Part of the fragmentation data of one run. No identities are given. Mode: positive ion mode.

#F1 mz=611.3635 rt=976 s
443.178 20
444.181 9
499.240 100
500.243 57
501.246 3
555.303 21
556.306 14

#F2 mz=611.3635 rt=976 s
499.310 12
500.100 47
555.275 84
555.906 100

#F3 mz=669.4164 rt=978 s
429.297 2
543.762 4
544.634 3
586.992 3
610.388 3
611.309 100
612.469 3
641.046 3

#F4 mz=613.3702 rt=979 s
443.171 2
444.179 10
445.184 12
499.239 6
500.243 52
501.246 100
556.303 5
557.309 22

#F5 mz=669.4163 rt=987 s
256.272 2
371.128 3
429.844 6
488.472 2
501.290 2
578.281 2
579.181 3
584.388 3
609.249 2
611.306 100
620.072 13
623.203 2
628.686 4
632.199 4
650.836 3
651.569 3
652.358 3
653.214 5
660.464 3

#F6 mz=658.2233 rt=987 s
163.060 7
237.079 100
238.080 31
239.076 42
311.098 5
312.098 2
313.095 4

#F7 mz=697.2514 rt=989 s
310.356 3
510.405 2
514.616 3
516.583 11
517.620 14
518.534 4
574.663 2
599.545 6
609.306 4
635.512 2
637.515 5
638.537 100
639.480 13
649.645 2
657.905 5
669.981 2
673.352 3
678.770 7
679.605 23
680.447 4

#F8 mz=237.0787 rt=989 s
103.048 38
105.065 38
115.105 30
122.087 37
123.162 55
138.014 21
159.093 21
163.188 57
171.157 35
172.092 47
179.198 79
183.203 13
193.220 19
208.094 35
208.950 22
218.047 100
220.178 46
223.180 42

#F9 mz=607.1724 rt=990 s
133.050 4
147.066 6
149.045 14
163.061 100
181.071 12
207.033 9
221.085 10
223.028 4
225.043 13
237.079 54
239.095 2
241.038 3
281.051 35
297.046 4
299.062 15
311.098 24
341.018 7
355.070 4
359.029 3
385.117 4
415.037 3

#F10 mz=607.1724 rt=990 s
133.023 8
149.015 5
163.024 78
181.013 5
207.012 4
223.035 3
237.048 100
281.012 5
311.084 81
355.051 3
385.062 78
429.063 4
503.079 2

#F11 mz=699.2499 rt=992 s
91.035 4
108.035 4
118.032 4
125.042 5
132.964 4
142.816 5
146.982 18
184.116 5
236.209 5
252.168 4
361.663 5
378.687 4
516.475 87
587.511 5
620.999 5
639.496 5
640.467 100
673.443 6

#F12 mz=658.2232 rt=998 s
163.060 7
237.079 100
238.080 31
239.076 42
311.098 5
312.099 2
313.095 4

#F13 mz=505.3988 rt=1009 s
102.111 85
110.144 92
136.901 78
152.093 92
164.983 82
186.217 91
288.770 88
317.844 97
336.912 91
369.150 93
454.112 100
476.551 90

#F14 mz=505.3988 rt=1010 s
186.083 1
249.300 3
266.086 2
267.187 3
281.217 3
283.061 2
341.301 3
348.317 1
385.879 1
388.251 2
401.234 2
407.281 1
415.434 2
417.392 3
431.418 1
433.401 7
441.431 2
443.253 3
445.410 4
447.103 5
461.339 2
463.450 3
470.243 2
486.329 2
487.370 19
488.459 3
497.048 38
505.404 100

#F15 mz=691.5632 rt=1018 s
184.063 100
185.029 20
186.033 3
672.593 12
673.596 4

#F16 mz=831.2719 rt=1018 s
184.036 100
185.088 4
250.193 30
251.178 3
256.252 2
264.291 7
476.539 3
488.474 31
489.586 13
490.539 7
491.502 3
506.523 33
507.517 13
647.526 3
668.600 6
711.609 52
712.644 4
770.636 5
771.480 53
772.519 29

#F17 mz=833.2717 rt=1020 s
184.134 85
184.982 13
186.005 16
279.842 14
324.121 13
355.302 26
356.435 14
488.680 14
490.748 39
491.732 21
506.792 15
508.524 50
523.365 16
552.309 47
578.123 15
691.410 19
711.552 56
712.582 100
713.560 59
714.940 28
750.409 16
773.093 66
773.701 65
774.655 17
790.733 14
814.723 29
815.705 43
816.784 20

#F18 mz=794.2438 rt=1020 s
184.036 100
185.017 13
186.141 2
431.113 3
505.139 5
506.102 3
507.083 4
735.422 4
745.068 14
759.213 5

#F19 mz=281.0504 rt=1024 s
129.014 3
141.138 3
149.037 4
150.131 5
151.089 8
165.197 5
166.111 2
193.186 4
196.213 2
205.189 8
206.138 18
207.118 25
212.118 2
221.192 3
223.223 2
245.306 26
246.252 14
255.008 5
263.249 100
264.305 30
265.048 4
267.110 5

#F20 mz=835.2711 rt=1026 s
184.087 100
185.094 25
186.116 25
275.164 28
385.442 25
527.054 20
534.657 14
545.177 12
612.906 14
635.529 21
649.647 30
651.925 14
689.688 58
699.428 18
706.931 24
711.661 14
747.318 14
750.442 24
773.480 20
774.708 25
775.587 50
777.554 32
802.556 31
803.591 70
814.598 18
817.449 22
821.623 12
827.020 23

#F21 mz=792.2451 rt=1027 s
184.087 41
281.048 10
282.107 5
283.187 4
299.128 4
341.138 3
355.189 10
356.208 3
357.172 8
371.069 12
372.236 5
373.161 7
429.145 8
430.195 8
431.146 17
445.093 8
446.185 4
447.113 13
503.118 24
504.204 18
505.110 50
519.109 4
521.251 7
524.389 5
732.530 3
741.914 6
743.186 100
757.193 39

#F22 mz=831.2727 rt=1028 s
184.065 36
222.153 2
646.573 5
647.568 12
648.731 4
730.496 3
770.750 18
771.589 100
772.544 17

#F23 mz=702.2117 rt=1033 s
184.026 100
185.029 8
503.387 7
563.081 7
579.140 4
595.017 41
643.502 2
651.196 5
667.141 13
667.794 2
683.622 10
684.627 13
685.436 12

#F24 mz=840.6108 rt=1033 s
184.058 25
478.450 3
524.318 3
525.288 3
554.119 3
627.673 2
657.449 16
664.443 2
769.613 3
778.607 3
780.418 6
781.486 79
782.593 80
802.544 100
803.582 23
804.802 3
811.474 2
818.644 2
822.745 2
823.753 3
832.336 2

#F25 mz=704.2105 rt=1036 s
184.058 100
185.162 5
520.582 19
521.658 13
597.222 4
669.022 4
685.648 4
686.661 3
687.631 4

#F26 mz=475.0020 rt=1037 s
99.112 28
113.019 16
127.170 3
149.141 5
155.159 30
169.061 20
236.929 6
289.125 47
303.057 29
307.281 17
317.178 32
321.201 15
321.815 3
335.240 9
341.161 4
343.166 3
348.396 5
363.283 10
375.228 5
414.057 7
416.345 7
418.481 12
419.299 14
456.257 9
457.326 31
458.934 100
460.070 18
466.045 7

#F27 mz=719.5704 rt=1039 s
184.005 100
595.458 12
701.560 19

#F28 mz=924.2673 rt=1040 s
146.982 10
147.066 7
149.045 14
207.032 6
221.085 7
223.063 13
225.043 9
266.999 31
281.051 42
285.009 32
299.062 17
324.987 3
341.017 60
355.070 100
359.028 28
371.102 3
400.984 2
415.038 5
429.089 11
619.470 3
620.470 11
621.480 9
744.464 4
745.475 4

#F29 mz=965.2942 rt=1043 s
426.675 23
502.358 22
519.258 20
520.519 29
521.160 30
624.645 25
685.346 23
743.289 45
779.864 25
782.658 17
802.631 100
803.604 26
804.743 86
805.701 39
806.665 67
828.586 58
829.825 62
844.647 30
879.552 42
880.629 71
882.630 24
891.495 19
904.670 17
905.660 53
907.601 42
915.683 26
948.109 30
954.887 21

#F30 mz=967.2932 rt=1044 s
537.194 8
580.393 11
604.496 16
626.153 21
627.616 19
631.278 6
684.412 30
688.465 8
743.583 13
745.446 35
778.595 100
779.661 52
790.689 10
803.508 12
804.612 67
805.595 42
819.345 9
847.751 14
861.473 7
863.532 9
881.529 79
882.663 51
885.968 5
894.239 6
906.556 7
915.596 5
939.880 7
948.427 13

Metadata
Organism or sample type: Homo sapiens
Run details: method: LC-MS positive mode, Orbitrap Velos, CSH column; material: plasma; extract: modified Folch chloroform/methanol
Dataset: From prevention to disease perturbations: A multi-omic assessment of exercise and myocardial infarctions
